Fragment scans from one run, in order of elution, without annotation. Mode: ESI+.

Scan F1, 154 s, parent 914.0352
           m/z  rel. int. [%]
=============================
      292.9653              5
      293.0140            100
      294.0109             15
      295.0073              7
      314.9928              7
      621.9802              5
      644.0038             10

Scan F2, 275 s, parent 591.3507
           m/z  rel. int. [%]
=============================
       91.0555              4
      105.0688              3
      117.0649              3
      118.0695              3
      191.0844              5
      205.0926              2
      233.1299             15
      234.1343              7
      278.1908            100
      279.1944             17
      280.1945              7
      498.0229              2

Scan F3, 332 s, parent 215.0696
           m/z  rel. int. [%]
=============================
       84.9959              3
      129.0701              2
      156.0810              4
      168.0800              3
      184.1102            100
      196.1119              4
      200.1029              2
      212.1050             89
      213.1063              4

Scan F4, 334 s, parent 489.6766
           m/z  rel. int. [%]
=============================
      242.1215              4
      258.0840              3
      268.0970            100
      269.1018             18
      276.0922             20
      277.0951              3
      286.1061             16
      294.1025             15
      305.0835              6
      314.0862             18
      316.0859             10
      319.0965             10
      320.1002              3
      328.1003             37
      329.1026              4
      333.1122             27
      334.1001             11
      342.1166             39
      343.1219              4
      360.0789              7
      370.0950              7
      371.0942              3
      378.0896              3
      388.1093             24
      389.1078              5
      390.1074              6
      398.0926              2
      489.6757              3

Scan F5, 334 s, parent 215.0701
           m/z  rel. int. [%]
=============================
       77.0378              6
      139.1188              6
      149.9384              6
      161.0984              5
      184.1112             96
      185.1110              7
      212.1082            100
      213.1104              5

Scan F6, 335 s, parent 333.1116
           m/z  rel. int. [%]
=============================
       99.0408              5
      192.9855              6
      212.1070             20
      240.0660              6
      258.0774              7
      259.0761              6
      268.0954            100
      269.0906              6
      276.0903             28
      277.0935              9
      280.0724             18
      286.0962              6
      287.0775              7
      294.0954             23
      308.0863             34
      312.1845              7
      316.0864             15
      329.1993              6

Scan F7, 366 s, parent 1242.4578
           m/z  rel. int. [%]
=============================
      104.1080             10
      120.0782             26
      129.0977             11
      136.0744             58
      141.1027             10
      147.0737             26
      169.0964             31
      184.0651             13
      216.0953              9
      229.1118             11
      230.1126             14
      234.1255             10
      248.1247             42
      249.1216             10
      251.1012             10
      252.1349             10
      254.1452              9
      269.1053             10
      270.1440             21
      271.1482             10
      276.1331             10
      288.1566             18
      398.2004             24
      416.1653             16
      416.2134            100
      417.2158             14
      702.3482             14
      815.4294             10

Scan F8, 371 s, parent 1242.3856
           m/z  rel. int. [%]
=============================
       91.0553             10
      120.0796             32
      136.0750             16
      147.0741             27
      169.0937             15
      171.1071             10
      184.0701              8
      201.1255              9
      216.0961             12
      230.1151             19
      243.1353             12
      248.1230             33
      249.1295             13
      269.1199             10
      270.1396             17
      288.1541             22
      297.1530              9
      319.1609             11
      342.2020              9
      398.2056             35
      416.1300             10
      416.2116            100
      417.2107             10
      418.2300             13
      511.2754              8
      544.2787             11
      702.3343              9
      781.5500              9

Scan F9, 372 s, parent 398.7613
           m/z  rel. int. [%]
=============================
      109.1015              6
      124.9991             27
      133.9742              6
      146.9939              7
      147.9585              7
      151.0223              5
      162.9476              6
      163.0121             39
      181.0256              7
      184.0768             16
      198.9709              6
      216.9760              6
      243.9310              5
      264.2687              6
      277.9592              5
      313.1990             17
      319.1961             28
      320.1935              9
      321.1849              8
      321.2124              6
      331.2138             24
      337.2063            100
      338.2090             23
      339.2169             55
      341.1957              5
      355.2176             15
      356.2247              6
      360.2127              6

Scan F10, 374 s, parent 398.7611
           m/z  rel. int. [%]
=============================
       86.0972              6
      109.0953              8
      110.9727              7
      124.9976             16
      143.0045              6
      163.0154             21
      165.0233              6
      184.0735             23
      216.9771             17
      217.9826              6
      257.1033              7
      264.2705              6
      265.8416              6
      313.1978              8
      314.1941              8
      319.1974             49
      320.2015             11
      321.2042              7
      322.2025              7
      331.2149             26
      337.1316              8
      337.2016            100
      338.2125             19
      339.2228             48
      340.2169              8
      355.2169             11
      357.2293              7
      360.2029              7

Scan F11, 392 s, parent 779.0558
           m/z  rel. int. [%]
=============================
       95.0857              6
      104.1029              6
      124.9954              7
      146.9807            100
      147.9827              7
      184.0715             88
      185.0793              6
      337.2191              4
      445.2646              4
      467.2596              5
      478.2568              4
      478.3295             16
      502.3333             21
      503.3316              7
      504.3345              7
      505.3537              6
      524.3029              5
      575.5023             28
      576.4974              7
      577.5181             11
      597.3950              4
      597.4861             52
      598.4893             17
      599.4996             16
      721.4248              5
      721.4825             25
      722.4885             13
      723.4890              8

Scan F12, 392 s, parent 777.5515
           m/z  rel. int. [%]
=============================
       86.0946              6
       95.0857              4
       98.9872              3
      104.1076              4
      135.1156              4
      146.9809             43
      181.0249              4
      184.0713            100
      185.0735             11
      186.0789              5
      420.2542              3
      478.3221             15
      479.3477              4
      502.3251             16
      503.3323              4
      504.3413             11
      505.3490              4
      575.5069             18
      576.5078              6
      577.5203              4
      597.4203              3
      597.4796             32
      598.4810             13
      666.2878              3
      721.4039              4
      721.4695             14
      722.4811              3
      722.5192              4

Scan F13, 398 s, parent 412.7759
           m/z  rel. int. [%]
=============================
       95.0846              6
      124.9969              9
      141.0219              6
      163.0132             15
      184.0745              7
      198.9655              7
      216.9785              8
      220.8830              6
      295.1495              5
      319.1432              6
      319.1907             49
      320.2081              6
      321.1969              7
      323.2193              6
      337.2032            100
      338.2119             25
      339.2186             15
      340.2164              5
      341.2401             11
      342.2394              5
      347.2280              7
      355.2222              7

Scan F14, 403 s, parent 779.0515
           m/z  rel. int. [%]
=============================
       86.0951              9
      104.1065              5
      123.1138              4
      146.9806             97
      163.0148              5
      184.0726            100
      239.2333              5
      445.2648              3
      465.2020              4
      465.2440              3
      467.2551              5
      478.3268             21
      479.3362              3
      502.3330             18
      503.3271              7
      504.3410             15
      505.3459              5
      575.5029             36
      576.4651              4
      576.5070              8
      577.5229             18
      597.4865             55
      598.4882             23
      599.4976             16
      600.4959              4
      721.4807             35
      722.4777             12
      723.4965             14

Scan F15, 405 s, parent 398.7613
           m/z  rel. int. [%]
=============================
       84.9605              5
      104.1087              5
      109.1033              8
      110.9774              4
      124.9975             16
      163.0141             27
      166.0583              6
      181.0260              6
      184.0711             20
      198.9672              5
      216.9762              7
      224.0973              6
      225.1123              5
      258.0380              5
      283.2599              5
      295.1949              9
      313.2033             18
      314.2071             10
      319.1930             38
      320.1964              8
      321.2089             19
      331.2135             20
      337.2035            100
      338.2083             21
      339.2192             45
      340.2163              5
      355.2092              5
      357.2258             12

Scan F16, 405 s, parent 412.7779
           m/z  rel. int. [%]
=============================
      124.9964              9
      135.1132              7
      163.0144             22
      181.0258             11
      184.0715             17
      198.9555              5
      216.9761             12
      245.0892              7
      295.1528              5
      319.1981             22
      320.1852             10
      335.1815              6
      337.2031            100
      338.2088             18
      339.2229             15
      340.2207              8
      341.2368              7
      359.2508              5
      361.2022              5

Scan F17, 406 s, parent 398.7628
           m/z  rel. int. [%]
=============================
       86.0916              7
       95.0444              3
       98.9773              4
      125.0003             19
      136.9284              6
      147.0006              4
      163.0152             31
      165.0005              4
      180.9469              4
      181.0207              8
      184.0757             15
      198.9654              5
      216.9772              6
      257.1078              9
      283.2603              5
      295.1920             10
      313.2060             21
      319.1929             37
      320.1975             11
      321.2058             14
      331.2145             11
      332.2157              5
      337.2033            100
      338.2064             20
      339.2191             54
      340.2219             10
      355.2215             12
      357.2351              4

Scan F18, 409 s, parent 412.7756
           m/z  rel. int. [%]
=============================
       86.0972              6
      124.9987             16
      163.0123             21
      181.0256              8
      184.0717             31
      190.9585              8
      198.9592              8
      216.9802              9
      257.1028              5
      258.0385              7
      274.0009              6
      317.1861              7
      319.1906             38
      320.1940              5
      321.1955              9
      337.2036            100
      338.2059             14
      339.2180             16
      340.2192              6
      341.2386              8
      355.2126             16
      411.1010              6

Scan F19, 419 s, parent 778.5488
           m/z  rel. int. [%]
=============================
       86.0978              2
      124.9976              3
      146.9798             56
      149.1284              2
      184.0710            100
      185.0767              6
      186.0769              4
      478.3265             12
      502.3283              9
      503.3406              3
      504.3469              6
      575.5038             18
      576.5059             12
      577.5130              9
      578.5194              3
      597.4822             49
      598.4878             10
      599.3749              2
      599.5005             14
      721.4784             24
      722.4520              6
      722.4760              6
      723.4963              6

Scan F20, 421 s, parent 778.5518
           m/z  rel. int. [%]
=============================
       86.0916              3
      146.9807             70
      161.1306              3
      184.0726            100
      185.0756              9
      239.2330              4
      263.2328              4
      441.2277              3
      441.2553              2
      465.2340              5
      467.2528              4
      478.3279             14
      479.3409              4
      480.3283              2
      502.2599              3
      502.3297             12
      503.3356              4
      504.3484             10
      505.3468              3
      575.4998             20
      576.5102              6
      577.5194             13
      597.4852             40
      598.4915             18
      599.4989             12
      721.4769             30
      722.4736              6
      723.4872             13

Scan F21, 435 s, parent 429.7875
           m/z  rel. int. [%]
=============================
       95.0820              5
      139.1126              4
      140.9815              7
      153.9905              6
      159.0107              6
      174.9864              5
      181.0231              5
      183.0374              7
      184.0707             10
      185.0079             12
      186.9926              5
      189.0022             10
      216.9747              8
      222.0177              6
      295.1828              6
      311.2923            100
      312.2911             29
      313.2065              4
      319.1966              5
      337.2041             13
      339.2165             13
      419.2617              6

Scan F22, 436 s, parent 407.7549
           m/z  rel. int. [%]
=============================
       98.9818              5
      104.1061              6
      124.9992             20
      131.0016             15
      163.0159             14
      169.0151              5
      172.9838              6
      174.9887              8
      181.0171             10
      183.0307             10
      184.0720            100
      185.0099             12
      189.0072             10
      191.0005             11
      195.0649              5
      205.0186              9
      237.0485              6
      240.1006              5
      262.2532              6
      264.2708              9
      265.2727             10
      271.1223              6
      319.1938              8
      334.1553              7
      335.1663             16
      337.1863              7
      339.2165              5
      354.2046              6

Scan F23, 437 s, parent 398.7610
           m/z  rel. int. [%]
=============================
       86.0931              6
      110.9751              5
      124.9974             24
      162.9445             11
      163.0144             18
      165.0059              5
      184.0712             44
      198.9640              7
      216.9783              8
      240.0234              4
      245.1053              5
      250.2489              6
      257.1002              7
      295.1920              9
      313.1966             16
      319.1936             48
      320.1961              8
      321.2080             19
      322.2092              8
      331.2177             24
      332.2189             11
      337.1612             11
      337.2032            100
      338.2079             26
      339.2195             67
      340.2244             14
      341.1897              5
      357.2322              6

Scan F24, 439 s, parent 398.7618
           m/z  rel. int. [%]
=============================
       86.0965             14
       95.0852              4
       98.9787              8
      124.9985             20
      162.9458             11
      163.0118             32
      181.0242             10
      184.0701             38
      209.0419              4
      216.9792             11
      259.1139              4
      283.2620              6
      295.2023              5
      313.2042             10
      314.2095              4
      319.1933             43
      320.2053              8
      321.2107             30
      331.2120             19
      332.2194              8
      337.2038            100
      338.2032             14
      339.2204             55
      340.2254             13
      341.2256              8
      349.1985              4
      355.2201             12
      357.2356             15

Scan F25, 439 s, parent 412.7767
           m/z  rel. int. [%]
=============================
       86.0958             14
      124.9989             32
      163.0152             26
      181.0296              9
      184.0713             24
      185.0823              8
      216.9784              5
      224.0910              5
      319.1901             38
      320.1989              8
      321.2149             10
      337.1585             13
      337.2003            100
      338.2058             18
      339.2123             28
      340.2176              6
      341.2436             20
      345.2029              6
      355.2111              7
      357.2237              5
      359.2244              5
      359.2497              7

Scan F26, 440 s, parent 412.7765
           m/z  rel. int. [%]
=============================
       86.0972              8
      124.9968             13
      147.0001              6
      163.0116             16
      178.9919              5
      181.0237              8
      184.0722             26
      185.0788              6
      198.9707              5
      258.0349              5
      264.2718              6
      319.1909             32
      320.1980             11
      321.2089             15
      337.2036            100
      338.2120             12
      339.2153             16
      340.2144              5
      341.1969              5
      341.2538              6
      355.2207              9
      356.2081              5
      358.1523              5

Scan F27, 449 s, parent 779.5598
           m/z  rel. int. [%]
=============================
      124.9990              2
      146.9804             41
      184.0721            100
      185.0737              7
      239.2367              2
      478.3258              6
      502.3245              3
      504.3433              4
      575.4994             10
      576.5143              3
      577.5168              8
      597.4822             19
      598.4899              7
      599.5010             12
      600.5048              3
      721.4814             13
      722.4797              6
      723.4949             10

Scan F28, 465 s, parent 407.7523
           m/z  rel. int. [%]
=============================
      124.9966             13
      146.9692              7
      157.0167             14
      163.0139             40
      165.0163              9
      167.0058              9
      168.9759              7
      170.9921             10
      171.0332             10
      174.9887             13
      181.0219             15
      181.0507              6
      184.0723            100
      185.0080              6
      189.0050             16
      190.9987              9
      199.0302              6
      201.0163             10
      203.0097             12
      257.9993             11
      262.2503             20
      264.2706             15
      333.1474             14
      334.1635              8
      335.1694              7
      336.1881              8
      337.2147             10
      356.1966              7

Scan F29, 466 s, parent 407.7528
           m/z  rel. int. [%]
=============================
       93.0685              8
      124.9969             16
      130.9999             10
      157.0110              5
      163.0099             19
      171.0335              9
      174.9866             11
      184.0722            100
      185.0095             10
      185.0719             15
      187.0047              6
      189.0050             12
      190.9989             12
      198.9972              5
      199.0289              6
      203.0170              8
      225.9927              5
      258.0000              5
      262.2512             15
      264.2719              9
      283.2682              5
      334.1316              5
      334.1730              7
      335.1692              5
      336.1644              5
      354.1975              5
      355.1914              7
      356.1917              5

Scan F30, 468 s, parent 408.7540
           m/z  rel. int. [%]
=============================
      104.1066              8
      124.9982             18
      130.9979             12
      132.9966              5
      140.9852              7
      142.9986              9
      153.0213              8
      155.0084              9
      159.0086              6
      163.0134             23
      166.0593              6
      167.0000              6
      167.0182              7
      174.9929             14
      181.0226              9
      184.0716            100
      185.0096             15
      185.0752              8
      188.9853              6
      189.0054             22
      262.2523             16
      264.2650             16
      272.9725              5
      334.1716              7
      335.1494              8
      335.1772              6
      337.2033             10
      355.2018              5

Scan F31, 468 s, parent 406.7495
           m/z  rel. int. [%]
=============================
       86.0941              5
      104.1037              4
      116.9860              5
      124.9990              8
      130.9996              6
      143.0026              9
      151.0022              4
      157.0124              6
      162.0240              4
      163.0142             15
      170.9968              5
      174.9886             12
      181.0302              7
      182.9957              4
      184.0729            100
      185.0114              7
      187.0057              7
      189.0029              4
      191.0061              5
      199.0287              4
      203.0196              6
      217.0348              4
      262.2491             14
      264.2701             15
      283.2553              4
      334.1617              7
      335.1625              4
      355.1996              4

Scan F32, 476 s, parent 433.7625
           m/z  rel. int. [%]
=============================
       86.0926              6
      102.0900              6
      124.9974             22
      130.9993              6
      140.9967              6
      163.0146             20
      168.9742              5
      169.0097              9
      171.0077              9
      174.9866             11
      176.9929              6
      181.0299              6
      183.0021              5
      184.0724            100
      190.9996              8
      197.0232              6
      201.0028              6
      203.0146              7
      203.0362              6
      209.0119             10
      221.0194              7
      231.0343              9
      243.0296              6
      255.0528              5
      256.0129              6
      258.0076              8
      262.2534             16
      272.9900              7

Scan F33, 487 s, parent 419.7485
           m/z  rel. int. [%]
=============================
       86.0929             17
      109.0998             13
      124.9971             31
      131.0001             11
      140.9870             16
      155.0029             16
      163.0150             41
      169.0190             12
      170.9949             14
      171.0301             12
      174.9884             16
      177.0174              9
      181.0225             18
      184.0709            100
      185.0050             13
      189.0058             22
      190.9877             10
      199.0218             14
      203.0180             10
      227.0407             11
      231.0350             11
      258.0023             15
      274.0033             12
      311.2995             10
      334.1672             14
      335.1710              9
      336.1689             10
      339.2234              9

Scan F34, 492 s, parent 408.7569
           m/z  rel. int. [%]
=============================
       86.0946             12
       95.0824              5
       98.9829             14
      124.9978             12
      153.0250              7
      163.0141             32
      165.0196              5
      174.9920             11
      184.0734            100
      185.0090             10
      185.0518              5
      185.0815              6
      186.9925              6
      189.0047             10
      191.0029             12
      197.0167              7
      203.0192              6
      211.0269              6
      225.0444              5
      262.2499             20
      263.2579             11
      264.2688             28
      319.1960              5
      335.1526              5
      335.1856              7
      343.1972             21
      353.1854              5
      361.1941              5

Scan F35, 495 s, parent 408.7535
           m/z  rel. int. [%]
=============================
       82.0633              5
       86.0920              9
       93.0723              4
      124.9993             18
      130.9972              7
      136.9881              5
      163.0126             32
      166.0607              5
      169.0152              5
      170.9932             11
      174.9958              7
      176.9837              7
      181.0225              5
      181.0462             12
      184.0711            100
      184.9896              5
      185.0104              6
      186.9852              8
      189.0072             13
      191.0002              5
      203.0282              7
      215.0213              5
      217.0033              4
      262.2517             12
      264.2637             18
      334.1746              6
      337.1982              4
      343.1939             17

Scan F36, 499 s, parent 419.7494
           m/z  rel. int. [%]
=============================
      124.9977             23
      140.9849             12
      143.0012             10
      155.0014             10
      157.0163             10
      163.0132             68
      166.9986             24
      170.9910              9
      174.9906             14
      179.0026             10
      181.0102             11
      181.0270             20
      182.9955             15
      184.0730            100
      185.0086             16
      187.0008             14
      187.0206             10
      189.0062             27
      191.0035             15
      201.0033             20
      203.0183             12
      207.0345             12
      213.0179              9
      223.0247             13
      225.0371             13
      229.0357             11
      283.2635             11
      358.1741             11

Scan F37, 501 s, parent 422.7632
           m/z  rel. int. [%]
=============================
       86.0950             10
       98.9814              9
      124.9970             34
      140.9829             14
      154.9966             14
      157.0192              8
      161.0051              9
      163.0140             40
      166.9997             14
      169.0234              8
      171.0006             15
      172.9894              9
      174.9918             16
      176.9848             12
      183.0021              8
      183.0368             15
      184.0714            100
      185.0109             21
      185.0742              8
      187.0023             10
      189.0028             29
      191.0096              9
      199.0029              8
      203.0185              9
      205.0154              8
      211.0214             11
      213.0197             10
      215.0264             11

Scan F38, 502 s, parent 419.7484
           m/z  rel. int. [%]
=============================
      124.9972             25
      131.0016             11
      144.9804              9
      155.0014             12
      163.0131             46
      166.9892              8
      169.0164              8
      170.9973              9
      174.9933             20
      176.9853              9
      181.0252             12
      182.9982             15
      184.0726            100
      185.0070             13
      187.0057             17
      189.0048             23
      191.0042             14
      191.0315             10
      201.0070              7
      203.0334              9
      213.0090              9
      218.9906              8
      227.0228              8
      229.0394              9
      231.0391             11
      240.0954              9
      334.1677              9
      358.1632              9

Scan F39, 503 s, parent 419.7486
           m/z  rel. int. [%]
=============================
      124.9978             27
      130.9998             11
      140.9828             17
      142.9809             10
      155.0018             18
      156.9932             12
      163.0147             54
      167.0022             16
      167.0350             10
      170.9980              9
      174.9872             18
      181.0233             13
      184.0721            100
      184.9892              9
      185.0107             11
      189.0082             11
      201.0048             16
      203.0173             14
      205.0133             12
      207.0467             11
      211.0238             11
      213.0126              9
      215.0083             13
      219.0378              9
      223.0299             12
      231.0348             11
      334.1713             11
      358.1655             12

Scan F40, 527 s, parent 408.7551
           m/z  rel. int. [%]
=============================
       80.0467              4
       86.1002              5
       91.0546              4
      124.9958             17
      131.0018              9
      145.0125              6
      147.0119              4
      158.9984              5
      163.0140             10
      163.9884              5
      174.9886              8
      176.9796              4
      181.0270              6
      181.0481              6
      184.0710            100
      185.0134             13
      185.0748              8
      186.0731              4
      189.0047             18
      190.9997              7
      199.0238              4
      203.0202             11
      205.0150              7
      262.2484             13
      264.2700             11
      265.2679              5
      275.9976              4
      361.1934              5

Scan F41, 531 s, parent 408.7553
           m/z  rel. int. [%]
=============================
       86.0917             10
       95.0851              7
      124.9981             34
      153.0221              5
      153.9935              6
      154.9917              8
      163.0161              9
      164.0173              5
      165.0236              7
      171.0278             10
      174.9883             16
      181.0131              5
      184.0346             10
      184.0726            100
      185.0099              5
      185.0754             12
      189.0054             18
      190.9964              8
      193.0594              5
      200.0211              5
      205.0125              6
      209.0852              6
      225.0444              6
      262.2523             30
      263.2554             13
      264.2674             30
      354.1794              6
      354.2023              5

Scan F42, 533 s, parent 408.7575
           m/z  rel. int. [%]
=============================
       86.0947              7
       95.0847              4
      116.9832              5
      124.9951             11
      130.9993              5
      140.9809              6
      149.0107              7
      151.0023              5
      157.0167              5
      163.0145             23
      169.0147              5
      172.9884              7
      174.9871             16
      177.9852              7
      181.0290              8
      184.0723            100
      185.0123              7
      185.0771             12
      189.0038             14
      190.9988              8
      195.0629              7
      199.0105              5
      242.0718              4
      262.2510             12
      263.2537             13
      264.2622             21
      265.2833              6
      354.1818              8

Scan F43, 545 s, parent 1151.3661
           m/z  rel. int. [%]
=============================
      146.9801             10
      184.0719            100
      185.0757              6
      198.0898              3
      599.5061              3
      723.4954              9
      724.5091              5
      734.5786              3
      756.5619              3
      757.5344              3
      760.5859             15
      761.5815              8
      762.5788              4
      782.5649             22
      783.5697             11
      784.5544              2
      786.5958              4
      808.5933              3

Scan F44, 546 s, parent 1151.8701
           m/z  rel. int. [%]
=============================
      146.9788              9
      184.0716            100
      185.0764              6
      478.3281              3
      577.5117              3
      599.5002              7
      600.5073              2
      697.4873              2
      723.4855              5
      724.5012              3
      734.5710              4
      756.5511              4
      760.5895             14
      761.5931              7
      762.5889              2
      782.5648             16
      783.5688             13
      784.5757              3
      806.5874              3

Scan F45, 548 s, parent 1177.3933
           m/z  rel. int. [%]
=============================
      146.9810              7
      147.0463              2
      184.0726            100
      185.0735              6
      198.0863              2
      478.3315              2
      526.3163              2
      599.5032              2
      625.5219              2
      649.5190              3
      723.5051              4
      747.4773              2
      749.4986              2
      756.5587              2
      760.5866             15
      761.5891              8
      774.6031              2
      782.4838              3
      782.5623             19
      783.5699              9
      784.5793              4
      786.6035              5
      806.5634              3
      807.6584              2
      808.5831              7
      809.5815              3
      810.6000              3
      832.5966              3

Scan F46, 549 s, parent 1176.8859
           m/z  rel. int. [%]
=============================
      146.9788              5
      184.0715            100
      185.0717              6
      198.0855              3
      577.5323              2
      599.5029              5
      723.4953              6
      724.4881              3
      760.5851             12
      761.5950              5
      762.5923              2
      782.5677             14
      783.5594              7
      784.5822              4
      786.6116              4
      808.5861              7
      809.5779              3
      810.6039              4
      811.5945              3
      832.5907              3

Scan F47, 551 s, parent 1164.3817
           m/z  rel. int. [%]
=============================
      146.9794              8
      184.0721            100
      185.0754              8
      198.0907              2
      478.3327              3
      577.5167              3
      599.4990              4
      600.4993              3
      723.4929              6
      724.4892              4
      749.5008              3
      756.5486              4
      760.5769              8
      761.5940              5
      782.5637             20
      783.5689             10
      784.5612              4
      786.6151              5
      808.5859              7
      809.5826              3
      810.5905              3

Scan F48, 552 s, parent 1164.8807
           m/z  rel. int. [%]
=============================
      146.9802              7
      147.0437              2
      184.0714            100
      185.0768              5
      198.0843              3
      577.5212              5
      599.5019              5
      625.5187              4
      723.4888              7
      724.4973              5
      756.5214              2
      760.5856             12
      761.5963              6
      782.5679             20
      783.5662             10
      784.5662              4
      786.5915              4
      808.5841              7
      809.5859              3

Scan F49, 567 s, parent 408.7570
           m/z  rel. int. [%]
=============================
      108.0813              5
      116.9835              7
      124.9971             17
      131.0008             10
      142.9996              5
      154.0011              5
      154.9932              4
      157.0163              5
      163.0117             10
      167.0361              7
      171.0019              4
      174.9841              7
      184.0724            100
      189.0032              9
      190.9991              5
      195.0639              5
      199.0252              5
      262.2284              6
      262.2525              9
      263.2505              5
      264.2672             17

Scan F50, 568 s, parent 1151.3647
           m/z  rel. int. [%]
=============================
      146.9788              7
      184.0725            100
      185.0757              6
      597.4828              3
      599.4953              4
      723.4868              7
      724.4985              3
      758.5664              5
      759.5585              2
      760.5835             15
      761.5892              7
      780.5537              4
      781.5625              5
      782.5695             18
      783.5710              9
      784.5739              3

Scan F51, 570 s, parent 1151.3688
           m/z  rel. int. [%]
=============================
      146.9800              8
      184.0719            100
      185.0733              5
      198.0848              2
      597.4863              3
      599.4973              6
      600.5045              2
      721.4880              2
      723.4985              6
      724.4962              3
      758.5609              5
      760.5850             16
      761.5905              5
      762.5867              2
      780.5485              8
      781.5540              3
      782.5631             25
      783.5729              9
      784.5648              4

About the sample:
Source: Homo sapiens
Instrument: maXis
Run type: standard
Material: standard mix
Title: S aureus infection biomarkers
